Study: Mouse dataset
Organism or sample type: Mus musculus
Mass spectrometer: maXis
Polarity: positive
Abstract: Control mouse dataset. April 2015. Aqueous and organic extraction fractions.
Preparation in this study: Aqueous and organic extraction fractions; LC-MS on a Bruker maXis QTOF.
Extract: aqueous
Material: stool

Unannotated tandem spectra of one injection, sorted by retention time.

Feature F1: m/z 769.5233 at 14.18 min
  313.1988	42
  344.2473	23
  350.9297	25
  365.1223	25
  371.7386	26
  438.2816	24
  445.9479	27
  460.7961	28
  461.2961	24
  475.3272	23
  487.3040	32
  498.3093	28
  503.3244	34
  523.3434	26
  525.8421	39
  570.7190	24
  591.3860	32
  628.9247	24
  664.7733	28
  688.1276	25
  722.4324	29
  725.7421	26
  727.9287	31
  728.0026	26
  728.2410	39
  728.4781	24
  737.4971	25
  750.2656	25
  751.2362	26
  751.5119	35
  752.0110	31
  753.5126	29
  754.2549	25
  764.3024	35
  764.7536	27
  769.5143	100

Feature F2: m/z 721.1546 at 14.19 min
  117.0910	15
  215.1423	17
  313.1952	15
  320.1758	15
  325.2095	21
  375.2468	16
  396.9364	16
  417.2529	15
  423.2550	17
  459.0378	15
  466.3110	16
  496.3256	15
  497.5723	18
  523.3260	15
  524.8660	14
  580.7186	14
  632.3033	17
  641.9081	17
  648.4230	16
  656.4510	14
  670.4557	14
  680.8458	15
  680.9672	14
  706.1461	14
  707.4741	15
  717.9902	19
  719.4828	23
  721.1530	100

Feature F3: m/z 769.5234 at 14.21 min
  117.0307	20
  313.1964	15
  315.2025	14
  337.2087	15
  347.2003	16
  359.2225	14
  367.2246	15
  395.2332	16
  424.7672	18
  431.2604	18
  438.7819	21
  445.9775	15
  454.2745	16
  467.8121	15
  473.2992	18
  488.3284	21
  496.3375	18
  533.3489	15
  542.6829	14
  562.3441	16
  566.3629	16
  590.8870	16
  607.3961	20
  629.4091	16
  641.9232	15
  647.4363	16
  721.1440	16
  726.1927	18
  728.4577	17
  728.7317	19
  753.7526	16
  754.9339	14
  765.8550	15
  766.1910	15
  769.5139	100

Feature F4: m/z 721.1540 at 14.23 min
  97.0643	12
  215.1422	12
  223.1413	12
  277.1354	12
  343.0408	12
  351.2235	15
  409.2498	13
  409.7462	16
  440.9814	15
  449.2869	12
  456.3084	13
  457.2995	14
  473.9833	13
  494.2967	12
  505.3226	13
  508.6651	14
  517.6865	12
  518.0125	18
  532.3379	12
  533.3348	12
  547.3615	12
  562.3859	12
  583.4216	14
  584.0659	12
  605.8958	12
  700.1031	12
  702.4448	12
  717.2488	18
  717.4683	12
  717.7402	25
  717.9812	19
  718.4870	14
  718.7300	13
  718.9831	14
  719.4869	14
  721.1607	100

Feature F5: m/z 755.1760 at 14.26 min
  175.1377	11
  218.9214	11
  266.1797	12
  271.1348	10
  313.1949	13
  343.2065	10
  352.8018	10
  365.1030	10
  368.7169	10
  426.2570	10
  433.2502	11
  438.2855	18
  493.6595	12
  518.3341	11
  519.8257	10
  540.8572	11
  605.9102	14
  607.0571	11
  612.4398	12
  620.3986	12
  693.4652	11
  702.4850	11
  710.9578	11
  711.4492	11
  713.7283	12
  714.9588	13
  715.4573	12
  717.0233	10
  717.2311	19
  717.4763	13
  737.5018	13
  739.0016	11
  752.0031	13
  752.3161	10
  753.5134	22
  755.1810	100

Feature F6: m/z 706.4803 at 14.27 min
  133.0802	8
  157.1243	9
  190.8984	12
  203.0478	11
  206.1389	8
  273.1870	8
  351.7234	8
  363.2308	9
  395.9257	9
  408.2569	9
  435.2577	10
  438.2913	11
  467.3255	8
  467.8075	8
  470.7565	8
  519.3088	9
  554.8839	8
  571.1183	8
  597.8980	10
  665.9590	13
  668.1075	9
  691.5041	8
  694.9468	8
  699.9768	9
  701.6417	8
  702.7212	8
  702.9949	11
  703.2227	10
  703.4758	15
  703.7145	18
  704.1216	12
  704.2103	9
  704.2288	13
  706.4754	100

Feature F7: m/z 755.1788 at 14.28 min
  101.0955	12
  135.0088	17
  215.1393	12
  255.1601	12
  277.8382	12
  291.2072	11
  349.1907	10
  381.1292	13
  381.2535	12
  412.2598	10
  429.2744	12
  439.2862	22
  453.2926	16
  462.2911	12
  512.9922	11
  526.3395	12
  532.9993	10
  539.3589	12
  554.8602	12
  599.7146	10
  615.0666	10
  700.4666	10
  707.5161	11
  714.2604	10
  717.7348	10
  717.7966	12
  717.9565	12
  732.9872	13
  741.5090	13
  751.4518	11
  753.2775	12
  753.5101	10
  753.5928	17
  755.1795	100

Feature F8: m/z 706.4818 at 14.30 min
  166.1284	11
  186.1195	9
  195.1460	11
  313.2057	15
  372.1800	10
  394.7624	9
  419.2518	10
  463.7915	11
  482.3304	10
  484.3124	9
  488.6581	10
  518.3660	10
  525.8878	9
  554.3562	20
  563.3687	13
  584.3547	9
  640.9402	12
  645.1694	9
  662.6916	10
  663.8346	10
  666.6951	10
  666.9302	9
  688.9736	9
  691.7073	9
  691.9731	11
  702.9724	9
  703.4613	19
  703.7162	22
  703.9684	16
  704.1940	22
  704.6816	10
  704.8376	9
  706.4839	100

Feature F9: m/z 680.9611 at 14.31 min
  176.7857	25
  205.1091	24
  207.0262	22
  233.1840	24
  305.8771	28
  380.7448	22
  395.2489	23
  487.3128	21
  582.4123	22
  608.6522	23
  623.2626	22
  632.4133	22
  677.4523	33
  677.7126	21
  677.9621	61
  678.1837	24
  678.7062	23
  678.9387	21
  680.9692	100

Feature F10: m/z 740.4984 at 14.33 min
  117.0888	13
  179.1113	13
  371.2476	24
  380.2516	16
  401.3896	14
  426.9397	12
  452.9561	13
  458.2917	13
  482.3128	13
  496.3298	14
  505.3415	13
  520.3162	12
  533.3762	13
  545.4494	13
  583.3735	13
  583.9120	15
  662.4507	14
  671.6979	12
  678.2386	13
  696.2119	13
  697.7671	13
  702.7228	12
  705.6592	13
  714.8723	18
  717.1835	13
  724.4075	15
  732.1577	13
  735.5219	13
  736.5022	25
  737.2447	13
  738.7315	14
  738.8234	13
  738.9957	23
  740.4996	100

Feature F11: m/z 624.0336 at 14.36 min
  393.9698	3
  413.9767	2
  455.9880	2
  475.9919	4
  477.9865	5
  540.0068	12
  541.0080	2
  558.0192	6
  622.0285	100
  624.0391	3

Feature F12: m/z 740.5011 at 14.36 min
  166.1258	11
  186.1279	10
  308.3009	10
  371.2358	11
  389.2279	11
  410.2277	11
  452.7780	11
  475.9524	11
  488.3281	12
  496.3297	10
  512.3073	15
  583.8861	20
  584.8885	14
  621.4039	14
  635.9313	10
  656.6851	12
  656.7260	11
  663.4601	12
  680.4691	10
  682.1210	11
  685.7022	12
  700.9670	12
  702.9882	13
  703.2346	10
  738.9973	20
  740.5046	100

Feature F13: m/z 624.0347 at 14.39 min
  393.9686	2
  415.9717	3
  455.9897	3
  475.9943	3
  477.9898	4
  540.0036	11
  558.0192	5
  622.0285	100
  624.0317	3

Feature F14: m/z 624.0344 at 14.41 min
  393.9704	2
  415.9704	2
  455.9878	4
  475.9922	6
  477.9898	5
  540.0053	15
  558.0153	4
  622.0294	100
  624.0313	4

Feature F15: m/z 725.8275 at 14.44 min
  117.0931	10
  209.1449	9
  219.1012	9
  305.8736	9
  373.7306	9
  409.2679	18
  416.2742	20
  424.7876	9
  429.2851	9
  438.3108	9
  460.3049	10
  487.8577	12
  496.3165	10
  496.8518	9
  497.3368	10
  547.3429	9
  554.8696	10
  561.7305	11
  563.3947	10
  566.7274	9
  582.0092	9
  649.4253	9
  677.4149	11
  680.7079	9
  680.7224	9
  681.4352	10
  681.6929	9
  682.1885	9
  682.4279	9
  706.4949	15
  706.9564	10
  712.7136	9
  722.4563	11
  725.8276	100

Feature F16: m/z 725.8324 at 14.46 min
  255.1590	9
  301.1752	6
  361.0908	6
  408.7797	6
  409.2587	10
  415.9411	7
  431.2683	9
  438.2981	9
  460.8044	6
  508.0114	8
  513.3438	6
  524.8291	6
  525.3476	10
  531.9980	6
  537.3593	6
  540.3900	6
  574.8960	9
  575.4020	6
  670.4448	8
  679.4574	6
  682.8019	6
  691.7112	7
  705.7065	6
  707.7223	6
  720.5610	6
  722.7209	8
  725.8281	100

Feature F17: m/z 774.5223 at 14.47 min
  160.9896	10
  203.9335	10
  234.9895	11
  261.1225	11
  275.9273	11
  286.8504	10
  387.2418	9
  407.2521	9
  415.1013	9
  424.7710	11
  425.9449	12
  453.2821	10
  503.6769	9
  504.2711	14
  506.3219	11
  514.2957	10
  533.3254	9
  548.3428	9
  583.9007	9
  584.7344	10
  592.0240	11
  702.9864	11
  708.4691	10
  719.5089	11
  720.8549	9
  728.9621	10
  732.9885	13
  733.4881	9
  733.7307	10
  743.6835	12
  753.7416	11
  754.0039	17
  754.1843	11
  754.7692	9
  756.2626	10
  774.5225	100

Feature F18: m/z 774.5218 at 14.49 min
  117.0939	12
  137.1049	13
  157.0968	11
  169.9906	11
  178.1032	13
  186.1170	14
  233.1747	19
  311.1553	12
  373.2310	13
  377.2188	12
  391.9163	16
  415.9288	11
  417.2693	18
  454.9587	11
  455.9596	12
  460.7985	12
  466.3019	13
  467.3148	12
  473.5369	14
  481.2510	12
  516.3196	12
  577.0262	13
  590.7510	14
  598.3650	12
  680.2456	14
  693.4677	13
  707.5422	12
  717.9028	14
  732.2327	14
  738.9962	12
  755.2776	12
  758.0230	13
  769.2507	16
  772.4002	14
  772.7598	19
  774.5192	100

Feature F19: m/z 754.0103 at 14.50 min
  173.0977	23
  190.0089	22
  217.1083	21
  248.9471	23
  291.2117	25
  340.9611	25
  396.2464	24
  401.7523	22
  409.2546	22
  438.7981	22
  440.9436	28
  447.2977	22
  461.3043	23
  495.3324	24
  518.3475	33
  530.6400	22
  552.0319	24
  583.8943	24
  585.3939	22
  598.9055	22
  686.4366	22
  691.9958	30
  710.4824	27
  713.7177	25
  714.7144	26
  714.9517	23
  725.4949	22
  728.5214	22
  739.2365	23
  750.1996	22
  750.5099	31
  750.7502	23
  750.9193	24
  751.0245	33
  752.4635	25
  754.0123	100

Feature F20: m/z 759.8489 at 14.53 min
  108.0840	13
  157.1018	12
  214.1421	11
  335.6971	13
  351.7242	14
  358.7159	11
  393.2571	12
  474.6507	12
  488.2972	12
  503.6769	14
  510.3406	12
  534.3509	11
  547.8829	12
  554.8835	11
  568.0403	14
  610.5486	13
  636.8953	16
  671.4296	11
  701.4412	12
  705.8124	14
  706.1191	14
  706.4840	19
  706.8015	17
  716.7368	12
  716.9706	11
  717.2339	23
  717.4872	20
  717.5170	12
  718.7191	13
  719.8614	12
  725.8275	11
  731.5006	13
  740.5238	12
  743.5169	11
  756.5255	12
  759.8492	100

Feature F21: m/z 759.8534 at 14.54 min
  137.1025	13
  186.1264	33
  273.1838	14
  400.2700	13
  438.3025	13
  460.8004	15
  464.9752	14
  475.3058	14
  482.8156	14
  496.3210	13
  505.3356	27
  526.7552	13
  605.4110	14
  614.7410	14
  642.4374	13
  692.9704	13
  706.1456	24
  706.8176	14
  716.9624	22
  717.1266	14
  717.2438	23
  717.4991	22
  717.7271	13
  718.2323	17
  721.4645	16
  740.1495	14
  742.7609	13
  742.9894	23
  743.2064	16
  743.2732	15
  747.0146	13
  754.7696	17
  756.7721	15
  757.2430	16
  758.0116	22
  759.8518	100

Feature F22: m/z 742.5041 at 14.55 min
  117.0882	12
  160.9770	13
  186.1190	21
  194.1186	15
  233.8074	14
  267.8352	14
  273.1969	14
  302.2055	15
  376.2301	14
  455.9812	13
  474.3128	12
  493.6510	12
  522.3293	14
  564.3846	13
  603.4001	13
  607.3665	14
  656.7874	12
  684.9466	13
  702.7565	13
  721.9991	12
  725.8278	14
  728.0010	20
  733.1436	15
  739.2192	23
  739.2649	14
  739.5182	21
  739.7556	26
  739.8168	15
  740.1683	30
  740.2160	20
  740.5008	100
  740.8277	36
  742.5029	40

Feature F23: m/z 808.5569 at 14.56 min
  103.0378	10
  118.0967	10
  166.1310	12
  190.9704	12
  219.1395	10
  233.8135	9
  306.7618	9
  323.6858	10
  330.2137	11
  377.2345	12
  379.7318	10
  404.9422	10
  415.9210	10
  447.2812	10
  453.7612	9
  454.2956	10
  455.9642	12
  461.2961	12
  518.9911	10
  562.8491	10
  700.4456	11
  702.9445	10
  726.5089	10
  765.0207	11
  768.0097	11
  768.2690	12
  768.4865	14
  769.2698	13
  778.0639	12
  790.2889	10
  791.1252	10
  791.2764	12
  791.7915	14
  792.5981	10
  804.8767	11
  808.5469	100

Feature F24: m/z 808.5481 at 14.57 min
  157.1293	17
  177.1160	23
  186.1226	20
  205.9966	19
  223.1350	19
  301.9358	16
  373.2406	26
  395.2451	22
  437.2366	24
  453.8080	18
  455.9516	20
  470.1610	18
  501.9502	17
  505.3268	34
  562.3819	19
  572.3607	17
  582.3984	17
  583.3738	19
  591.9131	17
  597.2659	23
  649.4584	19
  725.9514	18
  727.9739	18
  732.3573	19
  742.7618	22
  744.4876	18
  765.2620	20
  765.7393	26
  767.2766	30
  768.2680	29
  770.2448	17
  790.7617	18
  804.7899	19
  805.0803	19
  806.0687	18
  808.5405	100

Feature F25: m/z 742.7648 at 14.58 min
  118.0924	28
  235.8906	28
  372.2454	29
  380.2440	29
  403.8577	40
  425.2883	30
  438.2852	39
  453.9649	32
  455.3186	28
  467.2914	42
  473.9792	31
  563.4207	29
  591.3777	37
  612.4119	32
  642.4124	27
  664.7427	27
  684.9625	36
  685.4782	32
  699.9772	28
  702.0005	44
  706.1884	31
  722.7590	35
  739.2455	32
  739.4993	33
  740.0017	53
  740.1782	51
  740.2364	34
  740.5070	100
  740.7431	31
  740.8323	38
  741.1773	48
  741.2330	29

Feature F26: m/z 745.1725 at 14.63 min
  149.0970	9
  186.1120	9
  186.1310	9
  206.1197	9
  287.1747	9
  388.2231	9
  400.2508	14
  410.7829	9
  435.9481	10
  438.2970	16
  454.9456	9
  487.3458	15
  525.3547	9
  533.3344	9
  565.0477	9
  644.8116	9
  653.4926	9
  664.4307	9
  679.4606	12
  706.4802	9
  706.5278	10
  707.9868	9
  726.1508	9
  729.7054	9
  732.2498	10
  737.5142	9
  741.4833	9
  742.2168	9
  742.4848	11
  742.7473	33
  743.0017	72
  743.2552	30
  743.5145	15
  745.1718	100

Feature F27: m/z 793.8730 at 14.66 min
  172.1018	12
  190.9019	18
  313.1848	13
  371.2326	14
  385.7360	12
  390.9207	12
  425.9332	12
  433.2675	12
  460.2926	13
  496.1663	15
  525.3407	13
  553.3616	12
  620.3996	14
  706.9612	13
  725.4908	15
  748.0002	12
  753.5286	13
  754.0048	22
  754.0245	17
  754.2484	20
  754.5079	14
  755.0219	14
  757.9888	13
  760.2863	19
  775.1917	14
  779.2865	13
  779.3698	15
  780.2723	15
  789.7775	13
  789.8446	12
  790.2418	16
  790.2858	25
  790.5617	37
  791.2781	12
  791.3793	18
  793.8693	100

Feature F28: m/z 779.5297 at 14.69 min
  157.1061	17
  177.1088	15
  256.9044	12
  273.1807	12
  274.0531	14
  411.7027	13
  429.2790	13
  452.9776	12
  479.2977	13
  490.8122	14
  496.3169	13
  533.3491	13
  576.8644	15
  610.7264	13
  625.0579	14
  670.4528	14
  680.4854	14
  714.0164	12
  717.9785	14
  724.5259	15
  725.5013	15
  725.8201	25
  738.5103	12
  739.5282	15
  739.7548	15
  743.2611	13
  747.2762	13
  758.2516	15
  764.7926	12
  775.5299	12
  775.7457	16
  776.7604	13
  779.5284	100

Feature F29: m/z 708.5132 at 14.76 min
  327.0859	13
  362.2267	15
  412.2724	14
  424.2672	13
  438.7780	14
  439.1976	34
  440.2759	13
  495.2618	34
  496.2643	22
  496.3340	13
  504.3121	13
  551.3275	88
  552.3292	33
  554.3781	14
  554.8710	13
  607.3901	69
  608.4012	40
  609.3962	18
  663.1944	13
  663.4486	100
  664.4551	40
  666.4404	15
  689.2563	14
  693.4636	17
  695.2205	20
  704.7721	13
  705.7711	14
  705.8795	22
  705.9800	51
  706.0815	14
  706.2220	42
  706.2973	18
  706.4812	84
  706.7343	36
  706.8115	25
  706.9833	30

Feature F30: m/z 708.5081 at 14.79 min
  177.1168	12
  337.2162	11
  337.8814	13
  366.2567	11
  437.2909	13
  439.1935	18
  449.9541	12
  483.3191	12
  495.2634	24
  496.2593	22
  527.3506	12
  551.3234	52
  552.3173	31
  553.3279	13
  554.3674	15
  607.3870	61
  608.3903	24
  609.3777	14
  620.4095	11
  663.4510	40
  664.4650	17
  666.4499	14
  674.1871	14
  685.1295	11
  691.7194	13
  692.0649	11
  702.3384	12
  705.9805	46
  706.2319	100
  706.4805	67
  706.7261	34
  706.8127	13
  706.9708	33

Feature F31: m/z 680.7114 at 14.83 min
  107.9661	13
  117.0587	12
  158.9683	12
  215.1452	12
  228.0462	12
  255.1592	18
  300.1885	15
  371.2343	12
  380.2353	15
  395.2609	15
  438.2790	12
  458.3260	13
  465.9629	12
  467.7946	11
  525.3562	20
  525.8361	13
  531.3698	12
  554.3841	13
  568.8616	11
  569.5121	12
  612.9039	13
  622.7511	14
  637.3981	12
  640.4315	13
  642.4146	13
  663.1832	13
  677.6957	12
  680.7103	100

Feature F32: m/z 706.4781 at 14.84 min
  135.0042	13
  283.0342	11
  373.2249	24
  449.9581	14
  454.9449	12
  461.3091	13
  482.3086	14
  489.3272	19
  495.2733	23
  497.3148	13
  509.8465	12
  540.6958	15
  542.0201	12
  547.0358	11
  551.3314	17
  583.9003	12
  607.3842	15
  608.3980	14
  662.9531	15
  663.4492	14
  663.4846	12
  676.7936	13
  680.4747	14
  688.7753	13
  688.9529	13
  691.9651	13
  692.4592	12
  693.4657	13
  699.5402	12
  703.4355	12
  703.4784	21
  706.4865	100

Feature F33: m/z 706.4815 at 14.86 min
  157.1250	18
  186.1253	26
  248.1630	19
  306.1871	20
  313.2022	18
  333.9167	18
  395.2451	19
  411.2585	19
  433.2900	18
  447.2562	18
  460.3062	19
  467.3221	18
  470.2388	19
  480.8543	19
  489.3188	18
  495.2736	23
  527.3540	21
  551.3165	18
  572.3417	19
  607.3979	51
  641.4393	20
  647.1123	18
  647.8871	21
  663.1890	21
  663.4423	24
  691.7349	18
  698.4616	19
  702.9765	35
  704.2395	20
  704.4706	21
  706.4830	100

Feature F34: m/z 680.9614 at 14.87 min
  158.9590	33
  186.0520	20
  247.8302	20
  273.1905	21
  351.2307	18
  435.2794	20
  489.6575	22
  513.0320	21
  525.3605	36
  583.4556	23
  625.2967	19
  641.4243	18
  641.4696	20
  658.4464	23
  661.9595	20
  663.1941	36
  677.4343	21
  677.7171	20
  677.9659	57
  680.9637	100

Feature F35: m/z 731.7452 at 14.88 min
  157.1219	24
  158.9614	24
  172.1017	23
  175.1305	24
  269.8176	24
  337.7316	23
  387.2500	24
  409.7746	29
  422.2566	22
  432.2819	24
  435.2580	25
  449.2408	22
  454.9747	25
  503.9946	24
  511.8573	26
  519.2502	34
  526.8286	22
  540.3350	24
  541.3532	28
  542.3678	24
  543.0215	23
  554.3525	23
  599.4421	22
  605.7297	25
  612.4046	24
  652.2104	22
  673.0865	25
  688.4731	28
  715.2311	29
  718.0690	22
  720.9838	25
  728.7386	24
  728.9843	22
  729.2416	23
  731.7525	100

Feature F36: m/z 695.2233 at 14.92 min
  99.0846	12
  108.0841	13
  190.9002	21
  195.7972	13
  236.9189	13
  247.8184	14
  267.1812	16
  277.1755	16
  287.1947	12
  331.7347	11
  333.1681	12
  415.9376	14
  438.7907	14
  493.3199	11
  496.3385	12
  526.3812	12
  538.8558	13
  554.8749	13
  555.3672	13
  599.7445	12
  680.7106	27
  680.9736	14
  691.6881	12
  691.9775	12
  692.1999	20
  692.2640	13
  692.9669	23
  695.2198	100

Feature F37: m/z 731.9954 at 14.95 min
  117.0911	13
  175.1332	13
  194.0146	12
  305.8600	13
  361.2237	17
  380.8344	13
  409.2513	25
  458.9656	12
  467.3020	13
  475.3063	14
  483.9625	14
  493.6648	14
  506.7553	12
  511.8157	13
  586.3824	14
  663.4404	12
  672.5242	13
  688.6426	15
  688.7235	14
  692.4664	14
  711.7423	14
  714.2301	13
  714.4155	12
  714.4733	20
  714.7378	17
  716.9818	14
  717.1979	14
  717.4920	15
  728.7107	17
  728.7626	15
  732.0005	100

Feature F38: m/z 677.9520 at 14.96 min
  186.1253	100
  248.1631	52
  256.9428	50
  315.1991	59
  380.2365	52
  396.9446	68
  409.7829	54
  415.9336	50
  416.2692	60
  447.2859	65
  455.3147	50
  467.8167	90
  467.9760	56
  474.3176	52
  492.3788	49
  496.3481	58
  545.8685	51
  670.2346	68
  674.9211	54
  675.4331	98
  677.9555	49

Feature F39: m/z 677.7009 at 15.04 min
  273.1839	46
  371.9691	47
  374.2295	49
  377.2424	50
  409.7847	55
  435.9600	50
  438.2847	77
  439.2824	48
  467.3000	45
  488.3197	52
  496.8260	44
  506.6610	48
  510.9932	48
  532.0261	52
  551.3580	53
  570.7240	47
  583.4017	56
  583.8883	48
  587.0425	45
  612.9169	63
  640.4064	50
  642.4377	53
  662.6816	62
  662.9276	56
  667.4548	47
  668.1852	53
  673.7528	58
  674.9984	49
  675.4370	60
  677.7110	100

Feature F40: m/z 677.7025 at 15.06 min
  220.8396	19
  273.1869	19
  307.1731	19
  342.2191	19
  381.2534	21
  409.7865	22
  415.2513	19
  467.3022	30
  473.9744	22
  474.6592	20
  476.0261	20
  492.9876	24
  496.8218	23
  508.0097	24
  525.3718	32
  545.7141	23
  553.3484	21
  554.3673	19
  583.8973	24
  641.4355	26
  647.4407	20
  660.2853	20
  670.4551	28
  674.1964	21
  675.7941	20
  677.7002	100
